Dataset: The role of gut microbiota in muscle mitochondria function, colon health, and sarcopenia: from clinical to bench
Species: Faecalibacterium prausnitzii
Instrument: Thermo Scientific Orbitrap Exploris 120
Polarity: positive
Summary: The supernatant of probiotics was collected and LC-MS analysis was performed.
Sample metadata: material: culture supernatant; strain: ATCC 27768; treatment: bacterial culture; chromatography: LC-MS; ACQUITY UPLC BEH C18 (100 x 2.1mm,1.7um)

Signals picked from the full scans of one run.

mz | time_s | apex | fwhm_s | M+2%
599.2 | 265 | 1.8e6 | 3 | -
658.3 | 265 | 7.8e5 | 3 | -
824.3 | 265 | 5.7e5 | 3 | -
249.1 | 265 | 5.6e5 | 7 | -
645.2 | 265 | 5.0e5 | 3 | -
282.1 | 265 | 4.3e5 | 15 | -
559.2 | 265 | 4.0e5 | 3 | -
584.2 | 265 | 3.6e5 | 4 | -
183.1 | 265 | 3.0e5 | 13 | -
404.2 | 266 | 1.1e6 | 3 | -
531.2 | 266 | 5.8e5 | 3 | -
172.1 | 266 | 5.5e5 | 5 | -
410.2 | 266 | 5.2e5 | 6 | -
348.1 | 266 | 5.0e5 | 3 | -
833.4 | 266 | 3.6e5 | 3 | -
448.2 | 266 | 2.9e5 | 5 | -
578.3 | 266 | 2.6e5 | 4 | -
662.3 | 266 | 2.4e6 | 3 | -
674.3 | 266 | 2.0e6 | 3 | -
619.3 | 266 | 8.8e5 | 3 | -
394.2 | 266 | 7.2e5 | 5 | -
630.1 | 266 | 5.3e5 | 5 | -
403.2 | 266 | 4.5e5 | 6 | -
560.3 | 266 | 4.2e5 | 3 | -
638.2 | 266 | 3.8e5 | 3 | -
331.7 | 266 | 3.6e5 | 3 | -
560.0 | 266 | 3.3e5 | 5 | -
509.7 | 266 | 3.3e5 | 4 | -
479.7 | 266 | 3.2e5 | 3 | -
818.3 | 266 | 2.9e5 | 3 | -
510.2 | 266 | 2.5e5 | 6 | -
391.1 | 267 | 3.2e6 | 3 | -
419.2 | 267 | 1.8e6 | 3 | -
862.4 | 267 | 1.5e6 | 3 | -
776.4 | 267 | 1.0e6 | 3 | -
1097.5 | 267 | 8.9e5 | 3 | -
431.7 | 267 | 3.6e5 | 3 | -
480.7 | 267 | 2.3e5 | 3 | -
266.2 | 268 | 1.8e6 | 5 | -
244.2 | 268 | 1.7e6 | 3 | -
775.9 | 268 | 9.8e5 | 3 | -
586.3 | 268 | 7.5e5 | 4 | -
335.2 | 268 | 6.9e5 | 4 | -
147.1 | 268 | 6.6e5 | 5 | -
544.2 | 268 | 4.8e5 | 3 | -
639.3 | 268 | 3.8e5 | 5 | -
762.4 | 268 | 3.6e5 | 5 | -
789.3 | 268 | 3.3e5 | 3 | -
690.9 | 268 | 3.3e5 | 3 | -
691.4 | 268 | 3.2e5 | 3 | -
762.9 | 268 | 2.8e5 | 5 | -
491.2 | 268 | 2.8e5 | 10 | -
814.3 | 268 | 2.6e5 | 4 | -
639.8 | 268 | 2.5e5 | 4 | -
455.7 | 268 | 2.4e5 | 3 | -
522.2 | 268 | 3.5e6 | 3 | -
337.2 | 268 | 2.8e6 | 25 | -
504.2 | 268 | 8.0e5 | 3 | -
439.2 | 268 | 7.9e5 | 7 | -
433.2 | 268 | 7.1e5 | 5 | -
660.2 | 268 | 6.3e5 | 3 | -
649.3 | 268 | 6.3e5 | 3 | -
425.1 | 268 | 6.2e5 | 4 | -
662.8 | 268 | 5.2e5 | 5 | -
516.2 | 268 | 4.8e5 | 3 | -
747.3 | 268 | 4.8e5 | 5 | -
587.0 | 268 | 4.8e5 | 3 | -
739.3 | 268 | 4.5e5 | 4 | -
443.7 | 268 | 4.4e5 | 4 | -
477.2 | 268 | 4.1e5 | 5 | -
399.1 | 268 | 4.0e5 | 3 | -
273.1 | 268 | 3.8e5 | 6 | -
424.2 | 268 | 3.7e5 | 5 | -
494.2 | 268 | 3.6e5 | 3 | -
349.1 | 268 | 3.1e5 | 3 | -
582.2 | 268 | 3.0e5 | 3 | -
361.2 | 268 | 2.9e5 | 4 | -
630.3 | 268 | 2.7e5 | 4 | -
643.3 | 268 | 2.4e5 | 3 | -
626.2 | 268 | 2.3e5 | 3 | -
646.9 | 268 | 2.3e5 | 3 | -
578.8 | 268 | 2.3e5 | 9 | -
560.3 | 268 | 2.2e5 | 2 | -
555.2 | 269 | 2.5e6 | 3 | -
277.2 | 269 | 2.4e6 | 3 | -
315.2 | 269 | 1.5e6 | 11 | -
530.2 | 269 | 8.9e5 | 3 | -
586.7 | 269 | 7.5e5 | 5 | -
452.7 | 269 | 5.4e5 | 5 | -
527.2 | 269 | 4.8e5 | 3 | -
487.2 | 269 | 4.6e5 | 4 | -
465.2 | 269 | 3.8e5 | 5 | -
543.8 | 269 | 3.0e5 | 3 | -
201.1 | 269 | 2.7e5 | 3 | -
812.3 | 269 | 2.5e5 | 3 | -
493.7 | 269 | 2.3e5 | 3 | -
654.2 | 270 | 2.4e6 | 3 | -
225.0 | 270 | 1.5e6 | 3 | -
205.1 | 270 | 1.4e6 | 3 | -
243.0 | 270 | 1.0e6 | 3 | -
127.0 | 270 | 8.1e5 | 3 | -
261.0 | 270 | 7.3e5 | 4 | -
617.8 | 270 | 6.5e5 | 4 | -
887.4 | 270 | 6.5e5 | 5 | -
207.0 | 270 | 5.3e5 | 3 | -
481.2 | 270 | 4.9e5 | 3 | -
438.2 | 270 | 4.8e5 | 5 | -
768.4 | 270 | 4.8e5 | 5 | -
511.2 | 270 | 4.5e5 | 4 | 21
699.8 | 270 | 4.4e5 | 4 | -
351.7 | 270 | 4.3e5 | 3 | -
521.1 | 270 | 4.1e5 | 2 | -
99.0 | 270 | 3.8e5 | 3 | -
488.2 | 270 | 3.6e5 | 3 | -
768.9 | 270 | 3.5e5 | 3 | -
283.0 | 270 | 3.3e5 | 5 | -
453.2 | 270 | 2.8e5 | 5 | -
481.7 | 270 | 2.5e5 | 3 | -
553.3 | 270 | 9.0e5 | 4 | -
414.1 | 270 | 8.5e5 | 3 | -
405.2 | 270 | 8.4e5 | 3 | -
670.1 | 270 | 6.9e5 | 3 | -
413.8 | 270 | 6.8e5 | 6 | -
333.2 | 270 | 6.3e5 | 5 | -
420.2 | 270 | 5.7e5 | 5 | -
553.8 | 270 | 5.6e5 | 4 | -
765.4 | 270 | 3.8e5 | 5 | -
700.3 | 270 | 3.8e5 | 3 | -
374.1 | 270 | 3.4e5 | 3 | -
604.3 | 270 | 3.4e5 | 6 | -
220.6 | 270 | 3.3e5 | 5 | -
614.3 | 270 | 3.0e5 | 3 | -
455.3 | 270 | 2.7e5 | 6 | -
570.8 | 270 | 2.2e5 | 3 | -
728.4 | 271 | 1.8e6 | 3 | 27
618.3 | 271 | 1.7e6 | 3 | -
75.0 | 271 | 1.4e6 | 3 | -
728.9 | 271 | 1.2e6 | 3 | -
697.3 | 271 | 1.1e6 | 3 | -
442.3 | 271 | 8.5e5 | 3 | -
664.3 | 271 | 7.8e5 | 4 | -
352.1 | 271 | 7.1e5 | 3 | -
570.3 | 271 | 5.5e5 | 3 | -
764.9 | 271 | 4.7e5 | 4 | -
414.3 | 271 | 4.7e5 | 4 | -
626.8 | 271 | 3.9e5 | 3 | -
228.1 | 271 | 3.7e5 | 5 | -
281.1 | 271 | 3.7e5 | 7 | -
366.2 | 271 | 3.5e5 | 5 | -
430.2 | 271 | 3.3e5 | 3 | -
522.8 | 271 | 3.2e5 | 3 | -
632.9 | 271 | 3.0e5 | 3 | -
657.3 | 271 | 2.9e5 | 5 | -
307.7 | 271 | 2.6e5 | 3 | -
521.8 | 271 | 2.4e5 | 6 | -
551.2 | 272 | 1.8e6 | 3 | -
847.3 | 272 | 1.6e6 | 3 | -
438.7 | 272 | 1.3e6 | 5 | -
777.4 | 272 | 9.6e5 | 3 | -
233.1 | 272 | 9.5e5 | 11 | -
777.9 | 272 | 7.0e5 | 3 | -
752.8 | 272 | 6.1e5 | 3 | -
429.7 | 272 | 4.7e5 | 4 | -
396.2 | 272 | 4.3e5 | 6 | -
838.4 | 272 | 3.5e5 | 4 | -
642.2 | 272 | 3.3e5 | 3 | -
444.2 | 272 | 3.1e5 | 4 | -
437.2 | 272 | 2.4e5 | 3 | -
565.3 | 272 | 7.3e5 | 3 | -
565.8 | 272 | 4.2e5 | 3 | -
737.2 | 272 | 3.9e5 | 3 | -
288.2 | 272 | 3.9e5 | 5 | -
1090.4 | 272 | 3.8e5 | 3 | -
687.3 | 272 | 3.6e5 | 5 | -
226.2 | 272 | 2.5e5 | 5 | -
542.2 | 273 | 2.2e6 | 3 | -
507.2 | 273 | 1.7e6 | 3 | -
622.2 | 273 | 1.4e6 | 3 | -
406.1 | 273 | 1.3e6 | 3 | -
975.3 | 273 | 1.0e6 | 3 | -
573.3 | 273 | 1.0e6 | 3 | -
508.7 | 273 | 9.3e5 | 3 | -
770.3 | 273 | 8.6e5 | 4 | 14
523.8 | 273 | 6.3e5 | 3 | -
939.4 | 273 | 4.3e5 | 3 | -
524.2 | 273 | 3.5e5 | 7 | -
868.3 | 273 | 2.9e5 | 3 | -
493.2 | 274 | 1.6e6 | 3 | 9
476.7 | 274 | 9.3e5 | 3 | -
477.2 | 274 | 5.7e5 | 3 | -
644.2 | 274 | 4.3e5 | 3 | -
669.1 | 274 | 4.2e5 | 3 | -
591.8 | 274 | 3.7e5 | 3 | -
307.2 | 274 | 3.1e5 | 3 | -
711.3 | 274 | 1.5e6 | 3 | -
424.1 | 274 | 8.8e5 | 3 | -
290.1 | 274 | 7.6e5 | 4 | -
1103.4 | 274 | 4.3e5 | 3 | -
301.2 | 274 | 3.5e5 | 6 | -
419.2 | 274 | 3.5e5 | 3 | -
